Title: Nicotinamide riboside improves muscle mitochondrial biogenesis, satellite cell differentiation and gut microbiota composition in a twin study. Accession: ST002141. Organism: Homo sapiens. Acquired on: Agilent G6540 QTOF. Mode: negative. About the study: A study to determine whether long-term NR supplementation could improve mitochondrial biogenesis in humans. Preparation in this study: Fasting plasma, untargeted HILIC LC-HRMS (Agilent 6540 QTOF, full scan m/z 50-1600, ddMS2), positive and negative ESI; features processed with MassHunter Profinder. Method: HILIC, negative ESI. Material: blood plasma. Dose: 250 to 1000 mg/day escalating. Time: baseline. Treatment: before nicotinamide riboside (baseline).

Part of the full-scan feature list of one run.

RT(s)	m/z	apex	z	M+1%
298	390.996	1.0e3	-	-
298	467.000	8.1e2	-	-
298	350.995	1.1e3	-	-
298	318.989	1.1e3	-	-
298	617.000	8.6e2	-	-
298	364.992	8.4e2	-	-
298	510.991	8.2e2	-	-
299	532.997	1.2e3	-	-
299	342.994	8.5e2	-	-
299	408.993	1.1e3	-	-
300	206.103	1.2e3	-	-
300	464.996	9.6e2	-	-
300	769.002	8.7e2	-	-
300	436.997	8.1e2	-	-
301	268.987	1.2e3	-	-
301	306.998	1.1e3	-	-
301	432.996	1.0e3	-	-
301	374.989	1.0e3	-	-
301	316.989	1.0e3	-	-
301	535.000	9.9e2	-	-
301	462.999	9.1e2	-	-
301	354.997	8.9e2	-	-
301	382.996	8.8e2	-	-
301	344.989	8.6e2	-	-
301	543.006	8.6e2	-	-
301	604.998	8.6e2	-	-
301	456.996	8.5e2	-	-
301	508.992	8.5e2	-	-
301	458.993	1.1e3	-	-
301	226.994	1.1e3	-	-
301	572.999	9.9e2	-	-
301	490.993	9.4e2	-	-
301	438.996	9.3e2	-	-
301	488.997	9.1e2	-	-
301	342.983	9.1e2	-	-
301	455.001	8.9e2	-	-
301	396.993	8.6e2	-	-
301	767.000	8.5e2	-	-
301	338.998	8.4e2	-	-
301	398.999	8.4e2	-	-
301	807.008	8.3e2	-	-
301	482.994	8.1e2	-	-
301	549.001	8.0e2	-	-
302	472.999	1.2e3	-	-
302	465.003	1.1e3	-	-
302	622.994	1.0e3	-	-
302	564.996	1.0e3	-	-
302	466.992	9.6e2	-	-
302	506.992	9.3e2	-	-
302	312.994	8.6e2	-	-
302	416.996	8.3e2	-	-
302	520.995	8.2e2	-	-
302	583.002	9.2e2	-	-
302	304.993	9.0e2	-	-
302	540.996	8.7e2	-	-
302	332.996	8.4e2	-	-
302	492.995	8.2e2	-	-
303	180.987	1.1e3	-	-
303	322.995	9.7e2	-	-
303	837.007	9.6e2	-	-
304	632.997	8.5e2	-	-
304	415.000	8.5e2	-	-
304	368.990	9.5e2	-	-
304	546.999	8.4e2	-	-
305	494.991	8.9e2	-	-
305	302.989	8.1e2	-	-
306	504.998	9.0e2	-	-
306	410.989	1.0e3	-	-
306	320.998	8.5e2	-	-
306	314.989	8.4e2	-	-
306	603.003	8.0e2	-	-
307	132.868	8.5e2	-	-
307	514.992	8.0e2	-	-
308	444.984	9.2e2	-	-
308	761.007	8.6e2	-	-
309	582.993	9.4e2	-	-
310	294.983	1.2e3	-	-
310	318.987	1.2e3	-	-
310	342.987	1.1e3	-	-
310	620.997	9.2e2	-	-
310	537.002	9.2e2	-	-
310	674.998	9.0e2	-	-
310	607.004	8.7e2	-	-
310	522.995	8.4e2	-	-
310	436.987	8.2e2	-	-
310	528.999	8.0e2	-	-
310	370.997	8.0e2	-	-
310	695.000	1.0e3	-	-
310	420.994	9.8e2	-	-
310	569.001	9.2e2	-	-
310	338.995	8.6e2	-	-
310	458.989	8.4e2	-	-
310	615.005	8.0e2	-	-
311	324.991	1.2e3	-	-
311	292.988	1.2e3	-	-
311	747.004	8.3e2	-	-
311	410.996	8.1e2	-	-
312	530.998	1.1e3	-	-
312	456.990	8.4e2	-	-
312	102.957	8.2e2	-	-
312	562.998	9.6e2	-	-
312	280.982	9.4e2	-	-
312	571.003	9.2e2	-	-
312	228.993	8.9e2	-	-
312	515.002	8.5e2	-	-
313	298.996	1.0e3	-	-
313	416.996	9.2e2	-	-
313	421.001	9.2e2	-	-
313	466.998	9.0e2	-	-
313	474.995	8.8e2	-	-
313	296.997	8.6e2	-	-
313	554.999	8.1e2	-	-
313	490.995	1.1e3	-	-
313	350.999	1.0e3	-	-
313	679.002	8.5e2	-	-
313	797.005	8.0e2	-	-
314	341.002	1.2e3	-	-
314	400.994	1.0e3	-	-
314	385.001	8.6e2	-	-
314	392.985	8.4e2	-	-
315	540.992	1.1e3	-	-
315	368.993	1.1e3	-	-
315	471.001	1.1e3	-	-
315	476.994	1.0e3	-	-
315	274.991	1.0e3	-	-
315	502.997	9.5e2	-	-
315	434.992	8.6e2	-	-
315	609.001	8.5e2	-	-
315	438.992	8.4e2	-	-
315	611.007	8.2e2	-	-
315	585.005	8.1e2	-	-
315	208.985	8.1e2	-	-
315	731.004	8.0e2	-	-
315	468.994	1.2e3	-	-
315	320.998	1.0e3	-	-
315	460.996	9.9e2	-	-
315	240.992	9.9e2	-	-
315	582.999	9.5e2	-	-
315	444.986	9.5e2	-	-
315	596.999	9.4e2	-	-
315	496.997	8.9e2	-	-
315	494.992	8.6e2	-	-
315	176.999	8.5e2	-	-
315	516.992	8.2e2	-	-
316	230.987	1.2e3	-	-
316	324.995	1.1e3	-	-
316	418.997	1.0e3	-	-
316	524.994	9.0e2	-	-
316	561.004	8.5e2	-	-
317	422.999	1.2e3	-	-
317	444.981	9.4e2	-	-
317	105.019	9.0e2	-	-
317	622.998	8.9e2	-	-
317	638.999	8.8e2	-	-
317	633.000	8.5e2	-	-
317	488.991	8.4e2	-	-
317	650.996	8.4e2	-	-
317	268.987	1.2e3	-	-
317	394.986	1.2e3	-	-
317	300.995	1.1e3	-	-
317	396.993	1.0e3	-	-
317	61.989	1.0e3	-	-
317	383.001	9.4e2	-	-
317	486.995	8.4e2	-	-
317	414.997	8.1e2	-	-
317	362.994	8.1e2	-	-
318	450.998	1.2e3	-	-
318	408.994	1.2e3	-	-
318	336.992	9.8e2	-	-
318	464.997	9.5e2	-	-
318	334.988	9.1e2	-	-
318	410.992	9.0e2	-	-
318	346.998	8.7e2	-	-
318	533.000	9.9e2	-	-
318	354.995	9.7e2	-	-
318	552.998	9.2e2	-	-
318	500.998	8.9e2	-	-
318	386.998	8.6e2	-	-
318	465.007	8.1e2	-	-
319	306.999	1.3e3	-	-
319	226.995	1.2e3	-	-
319	254.989	9.3e2	-	-
319	288.995	8.9e2	-	-
320	508.994	1.2e3	-	-
320	581.001	1.0e3	-	-
320	291.005	1.0e3	-	-
320	284.995	1.0e3	-	-
320	489.003	9.4e2	-	-
320	598.998	8.7e2	-	-
320	549.004	8.5e2	-	-
320	587.002	8.5e2	-	-
320	312.989	8.3e2	-	-
320	746.997	8.3e2	-	-
320	370.997	1.1e3	-	-
320	540.992	8.3e2	-	-
320	392.994	8.2e2	-	-
321	450.993	1.0e3	-	-
321	94.995	1.0e3	-	-
321	388.998	1.0e3	-	-
321	256.987	9.8e2	-	-
321	568.995	9.7e2	-	-
321	565.004	9.4e2	-	-
321	613.000	8.5e2	-	-
321	749.004	8.2e2	-	-
321	275.059	1.2e3	-	-
321	584.997	1.1e3	-	-
321	499.000	9.6e2	-	-
321	433.004	9.0e2	-	-
321	382.996	8.6e2	-	-
321	314.991	8.5e2	-	-
321	343.044	8.5e2	-	-
321	262.993	8.3e2	-	-
321	597.005	8.0e2	-	-
322	368.995	1.1e3	-	-
322	566.998	1.1e3	-	-
322	304.990	8.5e2	-	-
323	280.988	1.0e3	-	-
323	470.996	1.0e3	-	-
323	456.996	9.9e2	-	-
323	350.994	9.8e2	-	-
323	442.993	8.8e2	-	-
323	252.991	8.3e2	-	-
323	438.996	8.2e2	-	-
323	468.996	1.2e3	-	-
323	259.000	1.1e3	-	-
323	529.000	1.1e3	-	-
323	390.996	1.1e3	-	-
323	434.995	1.1e3	-	-
323	522.997	9.4e2	-	-
323	777.007	8.4e2	-	-
324	118.993	1.2e3	-	-
324	416.999	9.1e2	-	-
324	759.010	8.9e2	-	-
324	735.000	8.0e2	-	-
324	637.001	1.1e3	-	-
324	386.992	1.0e3	-	-
324	334.994	9.2e2	-	-
324	647.006	8.7e2	-	-
324	512.994	8.6e2	-	-
324	770.997	8.4e2	-	-
325	318.990	1.2e3	-	-
325	423.004	1.2e3	-	-
325	356.994	1.2e3	-	-
325	505.001	1.0e3	-	-
325	488.997	9.9e2	-	-
325	424.986	9.9e2	-	-
325	180.973	9.8e2	-	-
325	384.993	9.3e2	-	-
325	354.985	9.2e2	-	-
325	719.008	8.7e2	-	-
325	291.008	8.6e2	-	-
325	454.998	8.3e2	-	-
325	437.001	8.0e2	-	-
326	374.994	1.2e3	-	-
326	596.998	1.1e3	-	-
326	643.002	1.1e3	-	-
326	368.992	9.5e2	-	-
326	452.997	9.4e2	-	-
326	605.000	8.3e2	-	-
326	366.109	1.2e3	-	-
326	226.065	1.2e3	-	-
326	555.000	1.1e3	-	-
326	401.001	1.1e3	-	-
326	450.998	9.7e2	-	-
326	538.992	9.3e2	-	-
326	228.991	9.2e2	-	-
326	518.997	8.8e2	-	-
326	101.024	8.7e2	-	-
327	284.998	1.0e3	-	-
327	764.998	9.0e2	-	-
327	510.999	9.0e2	-	-
327	322.991	8.7e2	-	-
327	663.000	8.6e2	-	-
327	513.001	8.4e2	-	-
327	665.003	8.4e2	-	-
327	316.986	8.3e2	-	-
327	691.002	8.2e2	-	-
328	326.990	1.2e3	-	-
328	318.986	1.1e3	-	-
328	684.997	8.1e2	-	-
328	572.996	9.4e2	-	-
329	486.995	1.0e3	-	-
330	564.995	1.1e3	-	-
330	374.989	9.7e2	-	-
330	274.994	8.9e2	-	-
330	480.997	8.2e2	-	-
330	366.994	8.1e2	-	-
332	420.998	9.3e2	-	-
332	436.992	8.5e2	-	-
332	294.988	1.2e3	-	-
332	454.991	8.1e2	-	-
333	697.006	8.9e2	-	-
334	523.000	8.1e2	-	-
335	512.998	9.3e2	-	-
337	314.994	8.3e2	-	-
337	451.000	8.0e2	-	-
338	452.923	1.1e3	-	-
338	180.989	9.9e2	-	-
339	438.996	8.9e2	-	-
339	372.994	8.7e2	-	-
340	628.997	9.0e2	-	-
340	442.995	8.7e2	-	-
340	340.997	8.5e2	-	-
340	400.993	9.5e2	-	-
340	697.000	8.0e2	-	-
340	656.998	8.0e2	-	-
341	378.995	1.0e3	-	-
341	436.994	9.3e2	-	-
341	426.987	8.8e2	-	-
342	503.000	1.1e3	-	-
342	350.993	1.1e3	-	-
342	308.996	1.0e3	-	-
342	352.990	8.4e2	-	-
342	463.000	8.2e2	-	-
342	420.991	8.1e2	-	-
342	640.996	8.1e2	-	-
342	402.995	8.0e2	-	-
343	352.996	8.7e2	-	-
343	294.986	1.2e3	-	-
343	320.998	8.5e2	-	-
345	467.001	9.6e2	-	-
345	453.000	8.5e2	-	-
345	186.104	9.8e2	-	-
345	547.000	8.9e2	-	-
345	522.993	8.5e2	-	-
345	396.991	8.1e2	-	-
346	597.002	8.6e2	-	-
346	554.998	9.1e2	-	-
346	394.991	9.0e2	-	-
346	651.000	8.5e2	-	-
347	374.991	1.2e3	-	-
347	490.995	1.2e3	-	-
347	416.996	1.0e3	-	-
347	426.988	9.3e2	-	-
347	614.998	9.1e2	-	-
347	484.994	9.1e2	-	-
347	723.001	8.8e2	-	-
347	672.997	8.6e2	-	-
347	444.993	8.3e2	-	-
347	464.994	8.1e2	-	-
348	390.999	1.2e3	-	-
348	322.995	1.2e3	-	-
348	344.985	1.1e3	-	-
348	482.997	1.1e3	-	-
348	423.000	9.9e2	-	-
348	258.999	9.8e2	-	-
348	518.999	9.1e2	-	-
348	432.995	9.0e2	-	-
348	298.992	8.6e2	-	-
348	515.001	8.4e2	-	-
348	412.990	1.2e3	-	-
348	356.996	1.2e3	-	-
348	424.992	1.0e3	-	-
348	314.991	1.0e3	-	-
348	341.003	1.0e3	-	-
348	302.990	9.2e2	-	-
348	617.001	9.0e2	-	-
348	542.999	8.7e2	-	-
348	307.000	8.5e2	-	-
348	725.006	8.5e2	-	-
348	510.998	8.4e2	-	-
348	681.000	8.1e2	-	-
349	572.989	9.4e2	-	-
349	664.995	8.7e2	-	-
349	420.994	8.4e2	-	-
349	634.997	8.2e2	-	-
349	292.987	8.2e2	-	-
350	268.986	9.5e2	-	-
350	364.989	9.0e2	-	-
350	631.000	8.4e2	-	-
350	180.987	8.3e2	-	-
350	389.001	9.5e2	-	-
350	516.996	8.9e2	-	-
350	420.999	8.9e2	-	-
350	502.993	8.7e2	-	-
351	228.991	8.2e2	-	-
351	516.989	8.1e2	-	-
351	532.997	9.1e2	-	-
353	454.999	8.9e2	-	-
353	388.996	8.7e2	-	-
353	500.992	8.2e2	-	-
353	378.994	8.9e2	-	-
353	592.996	8.6e2	-	-
353	342.988	8.4e2	-	-
353	499.000	8.2e2	-	-
354	370.996	9.0e2	-	-
354	577.000	1.0e3	-	-
354	302.990	9.4e2	-	-
355	450.996	1.0e3	-	-
355	318.991	9.1e2	-	-
355	699.004	8.5e2	-	-
355	462.995	8.0e2	-	-
356	444.984	8.8e2	-	-
356	426.989	8.3e2	-	-
356	590.993	8.1e2	-	-
356	452.995	1.1e3	-	-
356	186.038	1.0e3	-	-
356	448.996	9.0e2	-	-
356	439.001	9.0e2	-	-
356	202.995	8.8e2	-	-
